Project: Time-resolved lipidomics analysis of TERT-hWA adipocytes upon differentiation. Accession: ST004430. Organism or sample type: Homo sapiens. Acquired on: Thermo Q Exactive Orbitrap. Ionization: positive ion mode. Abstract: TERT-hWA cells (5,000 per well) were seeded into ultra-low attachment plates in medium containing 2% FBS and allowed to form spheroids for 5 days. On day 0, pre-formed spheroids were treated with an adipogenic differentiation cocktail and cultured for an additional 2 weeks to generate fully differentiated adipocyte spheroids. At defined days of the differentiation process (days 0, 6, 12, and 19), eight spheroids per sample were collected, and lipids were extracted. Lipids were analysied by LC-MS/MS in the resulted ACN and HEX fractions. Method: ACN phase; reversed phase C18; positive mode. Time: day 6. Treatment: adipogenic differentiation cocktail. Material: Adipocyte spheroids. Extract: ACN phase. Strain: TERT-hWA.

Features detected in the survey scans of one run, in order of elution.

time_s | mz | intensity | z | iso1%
1183 | 846.7549 | 5.3e4 | - | -
1183 | 431.2383 | 4.8e4 | - | -
1183 | 439.8722 | 3.8e4 | - | -
1186 | 974.8149 | 6.7e4 | - | -
1186 | 267.2319 | 4.7e4 | - | -
1186 | 319.2845 | 4.0e4 | - | -
1188 | 877.7261 | 1.1e5 | 1 | 64
1188 | 872.7711 | 9.4e4 | 1 | 77
1188 | 761.8238 | 4.2e4 | - | -
1188 | 267.2685 | 4.0e4 | - | -
1188 | 560.4236 | 3.8e4 | - | -
1191 | 463.1313 | 4.4e4 | - | -
1194 | 365.1937 | 3.9e4 | - | -
1194 | 290.8667 | 3.9e4 | - | -
1196 | 455.3140 | 5.7e4 | - | -
1196 | 353.1573 | 5.1e4 | - | -
1196 | 536.8783 | 4.3e4 | - | -
1196 | 487.3609 | 3.9e4 | - | -
1199 | 583.8799 | 1.3e5 | - | -
1199 | 315.1498 | 5.4e4 | - | -
1199 | 803.5441 | 5.2e4 | - | -
1199 | 427.8471 | 5.0e4 | - | -
1202 | 556.9440 | 4.9e4 | - | -
1204 | 304.2123 | 5.4e4 | - | -
1204 | 344.0350 | 5.1e4 | - | -
1204 | 538.1635 | 5.0e4 | - | -
1204 | 344.1857 | 4.7e4 | - | -
1204 | 441.2107 | 4.6e4 | - | -
1204 | 750.5594 | 4.4e4 | - | -
1207 | 273.1389 | 4.5e4 | - | -
1210 | 489.8766 | 4.7e4 | - | -
1210 | 289.1776 | 4.6e4 | - | -
1210 | 538.8002 | 4.4e4 | - | -
1213 | 964.7859 | 7.5e4 | - | -
1213 | 301.1632 | 4.9e4 | - | -
1213 | 421.8890 | 4.7e4 | - | -
1215 | 626.2126 | 5.9e4 | - | -
1215 | 830.8085 | 5.6e4 | - | -
1215 | 258.2068 | 5.1e4 | - | -
1215 | 385.2926 | 4.8e4 | - | -
1215 | 295.1897 | 4.5e4 | - | -
1215 | 378.3215 | 4.0e4 | - | -
1218 | 316.2122 | 5.7e4 | - | -
1218 | 274.1714 | 5.7e4 | - | -
1218 | 368.2923 | 4.6e4 | - | -
1218 | 379.2529 | 4.5e4 | - | -
1218 | 286.2742 | 4.3e4 | - | -
1218 | 353.1940 | 4.2e4 | - | -
1221 | 538.1467 | 4.1e4 | - | -
1221 | 808.7471 | 3.7e4 | - | -
1226 | 886.7690 | 6.2e4 | - | -
1226 | 402.3582 | 5.2e4 | - | -
1226 | 625.8494 | 5.0e4 | - | -
1226 | 346.0320 | 4.7e4 | - | -
1226 | 833.2425 | 4.4e4 | - | -
1228 | 567.8926 | 7.1e4 | - | -
1228 | 462.1472 | 6.0e4 | - | -
1228 | 265.1049 | 5.4e4 | - | -
1228 | 337.1625 | 5.0e4 | - | -
1228 | 431.2382 | 4.2e4 | - | -
1231 | 762.8207 | 7.5e4 | - | -
1231 | 562.5207 | 4.7e4 | - | -
1231 | 322.2955 | 4.4e4 | - | -
1234 | 268.1547 | 6.1e4 | - | -
1234 | 604.7907 | 5.0e4 | - | -
1234 | 377.2689 | 4.1e4 | - | -
1234 | 344.2069 | 3.7e4 | - | -
1236 | 848.7704 | 1.2e5 | 1 | 55
1236 | 853.7267 | 1.1e5 | 1 | 65
1236 | 719.8547 | 8.4e4 | - | -
1239 | 279.1209 | 5.4e4 | - | -
1239 | 556.9441 | 4.8e4 | - | -
1239 | 439.8723 | 4.5e4 | - | -
1239 | 291.1937 | 4.0e4 | - | -
1242 | 279.1802 | 5.0e4 | - | -
1242 | 628.1940 | 4.7e4 | - | -
1242 | 888.7660 | 4.5e4 | - | -
1242 | 330.2640 | 4.4e4 | - | -
1242 | 364.9310 | 4.3e4 | - | -
1242 | 318.1186 | 4.2e4 | - | -
1244 | 895.7158 | 8.6e4 | - | -
1244 | 321.2403 | 5.0e4 | - | -
1244 | 563.8223 | 4.3e4 | - | -
1244 | 408.3324 | 4.0e4 | - | -
1247 | 896.7984 | 1.0e5 | - | -
1247 | 334.2227 | 5.3e4 | - | -
1247 | 845.8006 | 5.1e4 | - | -
1247 | 392.2289 | 4.2e4 | - | -
1250 | 735.5401 | 1.1e5 | - | -
1250 | 252.0506 | 4.1e4 | - | -
1250 | 468.8904 | 3.9e4 | - | -
1252 | 616.8164 | 9.6e4 | - | -
1252 | 300.2537 | 5.5e4 | - | -
1258 | 582.5944 | 4.8e4 | - | -
1260 | 796.7399 | 6.6e4 | - | -
1260 | 801.6952 | 6.1e4 | - | -
1260 | 326.2542 | 4.6e4 | - | -
1266 | 464.2936 | 4.5e4 | - | -
1266 | 833.2430 | 4.2e4 | - | -
1268 | 750.7945 | 1.0e5 | - | -
1268 | 344.1859 | 5.3e4 | - | -
1268 | 288.2254 | 4.7e4 | - | -
1268 | 297.2791 | 4.6e4 | - | -
1271 | 332.9159 | 6.2e4 | - | -
1271 | 409.2721 | 5.5e4 | - | -
1271 | 352.2337 | 5.4e4 | - | -
1271 | 253.1049 | 5.0e4 | - | -
1271 | 590.3977 | 4.5e4 | - | -
1274 | 279.1802 | 4.8e4 | - | -
1274 | 286.2743 | 4.7e4 | - | -
1274 | 562.5203 | 4.6e4 | - | -
1274 | 368.8719 | 3.9e4 | - | -
1276 | 906.8269 | 1.0e5 | - | -
1276 | 399.2002 | 5.1e4 | - | -
1276 | 601.4723 | 4.9e4 | - | -
1276 | 319.2846 | 4.5e4 | - | -
1276 | 267.2687 | 4.2e4 | - | -
1276 | 391.2581 | 3.9e4 | - | -
1279 | 499.9054 | 9.0e4 | - | -
1279 | 709.5159 | 5.2e4 | - | -
1282 | 268.1991 | 4.8e4 | - | -
1282 | 563.8222 | 4.7e4 | - | -
1282 | 377.2689 | 4.5e4 | - | -
1282 | 392.2289 | 4.4e4 | - | -
1284 | 427.8472 | 5.1e4 | - | -
1284 | 283.1755 | 4.8e4 | - | -
1284 | 615.5808 | 4.2e4 | - | -
1284 | 815.7107 | 4.1e4 | - | -
1284 | 359.8592 | 3.8e4 | - | -
1287 | 368.2923 | 5.6e4 | - | -
1287 | 321.2054 | 5.2e4 | - | -
1287 | 257.1748 | 4.9e4 | - | -
1287 | 273.1390 | 4.7e4 | - | -
1290 | 431.9179 | 1.2e5 | - | -
1290 | 923.7474 | 7.7e4 | - | -
1290 | 267.2320 | 6.6e4 | - | -
1292 | 330.2640 | 4.4e4 | - | -
1295 | 810.7534 | 7.2e4 | - | -
1295 | 750.5598 | 5.2e4 | - | -
1298 | 295.1899 | 5.2e4 | - | -
1300 | 897.7309 | 5.9e4 | - | -
1300 | 300.1137 | 5.1e4 | - | -
1300 | 305.1721 | 4.9e4 | - | -
1303 | 626.8453 | 1.2e5 | - | -
1303 | 327.3819 | 5.9e4 | - | -
1303 | 954.7565 | 5.1e4 | - | -
1303 | 384.3474 | 5.0e4 | - | -
1303 | 357.2038 | 4.7e4 | - | -
1305 | 421.8889 | 4.9e4 | - | -
1308 | 304.2124 | 5.0e4 | - | -
1308 | 334.2225 | 4.3e4 | - | -
1308 | 353.1939 | 4.2e4 | - | -
1311 | 850.7864 | 1.3e5 | 1 | 55
1311 | 855.7420 | 1.3e5 | 1 | 55
1311 | 291.1937 | 5.1e4 | - | -
1313 | 833.2430 | 4.7e4 | - | -
1313 | 286.2743 | 4.6e4 | - | -
1313 | 369.2977 | 4.6e4 | - | -
1313 | 355.1731 | 4.4e4 | - | -
1313 | 268.1545 | 4.2e4 | - | -
1316 | 560.4238 | 4.7e4 | - | -
1319 | 429.3193 | 5.6e4 | - | -
1319 | 267.2686 | 4.4e4 | - | -
1321 | 326.2543 | 5.3e4 | - | -
1321 | 322.2228 | 5.0e4 | - | -
1321 | 665.4611 | 4.9e4 | - | -
1321 | 341.2668 | 4.7e4 | - | -
1321 | 625.8502 | 4.2e4 | - | -
1321 | 359.8591 | 4.1e4 | - | -
1324 | 829.7265 | 6.4e4 | - | -
1324 | 344.0351 | 5.5e4 | - | -
1324 | 252.2173 | 5.1e4 | - | -
1324 | 628.1938 | 4.8e4 | - | -
1324 | 322.2955 | 4.4e4 | - | -
1327 | 824.7694 | 6.0e4 | - | -
1329 | 301.1632 | 4.8e4 | - | -
1329 | 431.2381 | 4.5e4 | - | -
1332 | 311.2206 | 5.8e4 | - | -
1332 | 400.2975 | 5.2e4 | - | -
1332 | 441.2106 | 5.1e4 | - | -
1332 | 385.2926 | 4.9e4 | - | -
1332 | 319.2845 | 4.8e4 | - | -
1332 | 408.2309 | 4.7e4 | - | -
1332 | 281.2108 | 4.4e4 | - | -
1332 | 374.3269 | 4.1e4 | - | -
1335 | 295.9426 | 5.7e4 | - | -
1337 | 309.2838 | 5.5e4 | - | -
1337 | 339.1782 | 4.3e4 | - | -
1340 | 556.9441 | 5.6e4 | - | -
1340 | 253.1050 | 4.9e4 | - | -
1340 | 380.2284 | 4.2e4 | - | -
1343 | 845.8004 | 4.9e4 | - | -
1343 | 257.2114 | 4.1e4 | - | -
1345 | 295.1898 | 4.7e4 | - | -
1345 | 344.1858 | 4.6e4 | - | -
1345 | 371.8850 | 4.5e4 | - | -
1348 | 304.2124 | 5.4e4 | - | -
1348 | 427.2461 | 5.0e4 | - | -
1348 | 346.0320 | 5.0e4 | - | -
1348 | 353.1939 | 4.5e4 | - | -
1351 | 830.8084 | 5.8e4 | - | -
1351 | 344.0350 | 5.1e4 | - | -
1351 | 391.2580 | 4.2e4 | - | -
1351 | 360.2012 | 3.7e4 | - | -
1353 | 613.1837 | 5.1e4 | - | -
1356 | 702.5371 | 6.1e4 | - | -
1356 | 332.9158 | 4.8e4 | - | -
1356 | 268.1546 | 4.7e4 | - | -
1356 | 563.3705 | 4.7e4 | - | -
1356 | 371.1012 | 4.3e4 | - | -
1356 | 284.2222 | 4.1e4 | - | -
1359 | 297.2792 | 4.8e4 | - | -
1359 | 504.3607 | 4.5e4 | - | -
1361 | 300.2537 | 5.4e4 | - | -
1361 | 369.2975 | 4.6e4 | - | -
1361 | 286.1653 | 4.5e4 | - | -
1361 | 392.2287 | 4.5e4 | - | -
1364 | 752.7915 | 7.7e4 | - | -
1364 | 377.2689 | 4.7e4 | - | -
1366 | 787.8420 | 7.0e4 | - | -
1366 | 909.7897 | 6.8e4 | - | -
1366 | 279.1802 | 5.7e4 | - | -
1369 | 310.9132 | 7.0e4 | - | -
1369 | 334.2952 | 4.4e4 | - | -
1372 | 560.4235 | 4.3e4 | - | -
1374 | 904.8336 | 9.2e4 | 1 | 54
1374 | 684.8040 | 8.7e4 | - | -
1374 | 253.1050 | 4.9e4 | - | -
1374 | 273.1390 | 4.7e4 | - | -
1374 | 341.0937 | 4.4e4 | - | -
1374 | 267.2687 | 3.9e4 | - | -
1377 | 709.8259 | 7.6e4 | - | -
1377 | 538.1643 | 5.3e4 | - | -
1377 | 352.2338 | 5.1e4 | - | -
1377 | 322.2227 | 4.3e4 | - | -
1380 | 562.5204 | 5.5e4 | - | -
1380 | 688.5218 | 4.7e4 | - | -
1380 | 348.2022 | 4.6e4 | - | -
1380 | 803.5438 | 4.4e4 | - | -
1380 | 538.1462 | 4.2e4 | - | -
1382 | 641.8385 | 9.1e4 | - | -
1382 | 300.1137 | 5.2e4 | - | -
1382 | 376.0603 | 3.9e4 | - | -
1382 | 585.4775 | 3.9e4 | - | -
1385 | 344.0350 | 4.8e4 | - | -
1390 | 606.7879 | 5.3e4 | - | -
1390 | 665.4612 | 4.6e4 | - | -
1393 | 399.1786 | 6.9e4 | - | -
1393 | 571.4365 | 5.7e4 | - | -
1396 | 274.1714 | 5.6e4 | - | -
1396 | 316.2121 | 5.4e4 | - | -
1396 | 555.1773 | 4.9e4 | - | -
1396 | 326.2543 | 4.8e4 | - | -
1396 | 409.2720 | 4.7e4 | - | -
1396 | 334.2228 | 4.2e4 | - | -
1396 | 367.2101 | 3.8e4 | - | -
1398 | 628.1935 | 5.2e4 | - | -
1398 | 322.2956 | 4.7e4 | - | -
1401 | 456.2304 | 5.6e4 | - | -
1401 | 252.0506 | 5.0e4 | - | -
1404 | 429.3193 | 5.4e4 | - | -
1404 | 253.1205 | 5.1e4 | - | -
1404 | 339.1784 | 4.7e4 | - | -
1406 | 305.2453 | 8.6e4 | - | -
1406 | 777.8133 | 6.6e4 | - | -
1406 | 346.0321 | 6.2e4 | - | -
1406 | 604.7910 | 5.1e4 | - | -
1409 | 682.8070 | 1.3e5 | - | -
1409 | 562.5207 | 6.9e4 | - | -
1409 | 344.1858 | 5.5e4 | - | -
1409 | 392.2288 | 4.8e4 | - | -
1412 | 363.9301 | 1.0e5 | - | -
1412 | 818.7818 | 8.4e4 | - | -
1412 | 402.3583 | 6.0e4 | - | -
1412 | 355.1733 | 5.0e4 | - | -
1412 | 384.3474 | 4.9e4 | - | -
1412 | 359.8592 | 4.5e4 | - | -
1414 | 289.1777 | 5.3e4 | - | -
1414 | 306.2642 | 5.3e4 | - | -
1414 | 638.6566 | 5.2e4 | - | -
1414 | 291.1568 | 4.7e4 | - | -
1417 | 301.1635 | 5.5e4 | - | -
1417 | 267.2686 | 5.2e4 | - | -
1417 | 441.2106 | 5.2e4 | - | -
1417 | 672.5262 | 5.2e4 | - | -
1419 | 563.8222 | 5.2e4 | - | -
1419 | 538.1460 | 4.8e4 | - | -
1422 | 538.8003 | 6.0e4 | - | -
1422 | 257.1747 | 4.4e4 | - | -
1422 | 268.1993 | 4.3e4 | - | -
1422 | 268.1547 | 3.9e4 | - | -
1425 | 357.2037 | 5.1e4 | - | -
1425 | 305.1721 | 4.5e4 | - | -
1425 | 252.2172 | 4.4e4 | - | -
1425 | 263.0819 | 4.4e4 | - | -
1427 | 568.3252 | 4.2e4 | - | -
1430 | 558.8577 | 1.5e5 | - | -
1430 | 665.4614 | 5.8e4 | - | -
1430 | 456.2303 | 5.6e4 | - | -
1430 | 327.3819 | 5.1e4 | - | -
1430 | 374.3270 | 4.9e4 | - | -
1433 | 407.2791 | 4.7e4 | - | -
1433 | 263.1630 | 4.4e4 | - | -
1435 | 295.1899 | 6.1e4 | - | -
1435 | 306.2425 | 5.8e4 | - | -
1435 | 326.2543 | 5.1e4 | - | -
1435 | 252.0507 | 5.1e4 | - | -
1438 | 283.1754 | 6.0e4 | - | -
1438 | 536.8034 | 5.9e4 | - | -
1438 | 803.5443 | 4.9e4 | - | -
1438 | 304.2123 | 4.8e4 | - | -
1438 | 336.2385 | 4.7e4 | - | -
1441 | 267.2319 | 5.8e4 | - | -
1441 | 268.1993 | 5.0e4 | - | -
1441 | 377.2691 | 4.6e4 | - | -
1441 | 367.2103 | 4.6e4 | - | -
1441 | 514.8760 | 4.3e4 | - | -
1443 | 379.2530 | 5.5e4 | - | -
1443 | 833.2423 | 5.2e4 | - | -
1443 | 330.2642 | 4.7e4 | - | -
1443 | 333.2036 | 3.9e4 | - | -
1446 | 820.7788 | 5.2e4 | - | -
1446 | 391.2582 | 4.5e4 | - | -
1446 | 348.2021 | 4.4e4 | - | -
1446 | 279.1938 | 4.2e4 | - | -
1449 | 352.2339 | 5.3e4 | - | -
1449 | 427.2462 | 5.3e4 | - | -
1449 | 329.2303 | 4.5e4 | - | -
1449 | 300.8958 | 4.3e4 | - | -
1451 | 381.3412 | 5.9e4 | - | -
1454 | 273.1390 | 6.5e4 | - | -
1454 | 322.2228 | 5.4e4 | - | -
1454 | 371.8851 | 4.7e4 | - | -
1454 | 353.2302 | 4.5e4 | - | -
1454 | 392.2287 | 4.2e4 | - | -
1457 | 614.8194 | 1.4e5 | - | -
1457 | 585.4774 | 4.8e4 | - | -
1462 | 628.1938 | 5.9e4 | - | -
1462 | 276.2618 | 4.8e4 | - | -
1465 | 310.9132 | 5.2e4 | - | -
1465 | 625.8490 | 4.6e4 | - | -
1465 | 385.2927 | 4.1e4 | - | -
1467 | 269.0745 | 6.6e4 | - | -
1467 | 380.2284 | 4.7e4 | - | -
1470 | 352.2338 | 4.8e4 | - | -
1470 | 297.2057 | 4.7e4 | - | -
1470 | 339.1782 | 4.7e4 | - | -
1470 | 330.2641 | 4.4e4 | - | -
1473 | 258.2068 | 5.1e4 | - | -
1473 | 384.3474 | 4.6e4 | - | -
1475 | 253.1206 | 5.3e4 | - | -
1475 | 341.0937 | 5.0e4 | - | -
1475 | 289.1776 | 4.9e4 | - | -
1475 | 297.2791 | 4.7e4 | - | -
1475 | 830.8089 | 4.5e4 | - | -
1478 | 626.2127 | 6.1e4 | - | -
1478 | 322.2956 | 5.6e4 | - | -
1478 | 672.5265 | 5.3e4 | - | -
1481 | 420.9686 | 7.8e4 | - | -
1481 | 369.2976 | 5.4e4 | - | -
1481 | 421.8888 | 5.0e4 | - | -
1481 | 291.1937 | 4.8e4 | - | -
1481 | 563.3706 | 4.2e4 | - | -
1483 | 267.2685 | 5.3e4 | - | -
1483 | 688.5216 | 4.9e4 | - | -
1486 | 362.2271 | 4.7e4 | - | -
1489 | 355.1732 | 4.9e4 | - | -
1491 | 488.9563 | 7.4e4 | - | -
1491 | 470.8125 | 6.3e4 | - | -
1491 | 538.1456 | 4.6e4 | - | -
1494 | 321.2055 | 5.4e4 | - | -
1494 | 268.1991 | 5.1e4 | - | -
1499 | 279.1938 | 4.9e4 | - | -
1499 | 295.9426 | 4.5e4 | - | -
1502 | 276.2174 | 7.0e4 | - | -
1502 | 357.2038 | 4.8e4 | - | -
1505 | 394.3016 | 1.1e5 | - | -
1505 | 531.4773 | 4.9e4 | - | -
1508 | 252.0507 | 5.4e4 | - | -
1508 | 364.1754 | 5.1e4 | - | -
1508 | 371.1013 | 4.6e4 | - | -
1510 | 538.1638 | 5.6e4 | - | -
1510 | 329.2304 | 5.4e4 | - | -
1510 | 665.4611 | 5.1e4 | - | -
1510 | 409.9182 | 4.2e4 | - | -
1513 | 680.8671 | 6.1e4 | - | -
1513 | 464.2935 | 6.1e4 | - | -
1515 | 335.1748 | 8.3e4 | - | -
1515 | 346.0320 | 5.9e4 | - | -
1515 | 439.8724 | 5.3e4 | - | -
1515 | 256.1547 | 4.6e4 | - | -
1518 | 555.1773 | 4.9e4 | - | -
1518 | 386.2323 | 4.8e4 | - | -
1521 | 359.8593 | 5.4e4 | - | -
1521 | 402.3582 | 5.2e4 | - | -
1521 | 295.9427 | 4.9e4 | - | -
1521 | 441.2106 | 4.7e4 | - | -
1524 | 367.2102 | 4.7e4 | - | -
1526 | 429.3195 | 5.1e4 | - | -
1526 | 307.3041 | 5.1e4 | - | -
